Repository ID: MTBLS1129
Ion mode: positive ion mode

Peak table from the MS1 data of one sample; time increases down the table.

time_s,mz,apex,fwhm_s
5,298.045,6.7e3,14
5,230.889,4.2e3,10
5,239.966,4.4e3,2
8,271.920,4.3e3,3
8,275.987,3.8e3,8
8,282.910,3.4e3,6
8,220.169,4.1e3,10
9,232.927,7.6e3,3
9,255.000,5.1e3,4
10,218.154,1.4e4,4
10,263.928,3.2e3,2
10,258.979,3.1e3,6
11,177.950,4.2e3,10
11,282.907,3.5e3,4
12,255.003,4.6e3,3
13,255.000,5.2e3,2
13,199.188,3.3e3,10
14,291.964,4.1e3,5
15,275.990,3.6e3,2
15,231.910,4.4e3,6
15,236.989,3.4e3,5
15,263.928,3.2e3,5
16,255.003,4.7e3,2
16,257.128,1.2e4,2
16,156.990,4.3e3,1
16,100.957,3.3e3,2
16,301.115,1.9e4,1
16,303.113,1.8e4,2
16,322.141,1.5e4,2
16,261.140,1.2e4,2
16,299.116,9.5e3,1
16,98.961,7.5e3,2
16,296.122,6.6e3,2
16,324.136,5.7e3,1
16,271.916,5.6e3,9
16,230.893,4.9e3,3
16,304.113,3.1e3,1
16,357.078,3.8e3,3
17,208.088,3.9e3,2
17,292.977,3.4e3,4
18,274.968,1.0e4,3
18,293.121,6.1e3,3
18,145.009,8.9e3,2
18,186.036,7.3e3,2
18,126.998,5.7e3,1
18,177.571,4.9e3,2
18,151.036,2.6e4,2
18,82.014,2.5e4,2
18,239.969,2.5e4,2
18,198.941,2.0e4,2
18,124.041,1.4e4,2
18,125.038,1.2e4,2
18,100.548,1.1e4,2
18,275.987,9.2e3,2
18,245.000,8.6e3,1
18,341.104,8.4e3,2
18,323.094,6.5e3,2
18,168.566,5.1e3,2
18,164.067,5.0e3,2
18,168.028,4.4e3,3
18,371.960,3.5e3,1
18,159.561,3.3e3,2
18,100.024,3.2e3,1
18,82.537,3.1e3,2
18,226.988,3.1e3,1
19,342.104,1.0e4,1
19,73.531,4.0e3,2
19,84.080,1.7e4,1
19,420.972,2.6e4,2
19,236.907,1.5e4,1
19,321.036,1.1e4,1
19,472.984,9.3e3,1
20,510.955,2.3e4,1
20,494.980,1.6e4,1
20,188.176,1.5e4,2
20,456.846,1.4e4,1
20,291.015,1.3e4,1
20,322.869,1.2e4,1
20,443.130,1.1e4,1
20,459.105,1.0e4,1
20,472.823,1.0e4,1
20,361.002,9.8e3,1
20,327.056,9.6e3,1
20,646.932,8.0e3,1
20,540.812,7.7e3,1
20,524.835,7.0e3,1
20,200.042,6.7e3,2
20,209.049,6.7e3,1
20,189.161,6.3e3,1
20,388.860,5.7e3,1
20,171.150,5.4e3,2
20,624.933,4.7e3,1
20,508.862,4.3e3,1
20,692.759,4.3e3,1
20,178.059,4.1e3,2
20,342.863,2.7e4,1
20,646.764,2.5e4,1
20,594.915,2.4e4,1
20,578.779,2.3e4,1
20,614.817,2.1e4,1
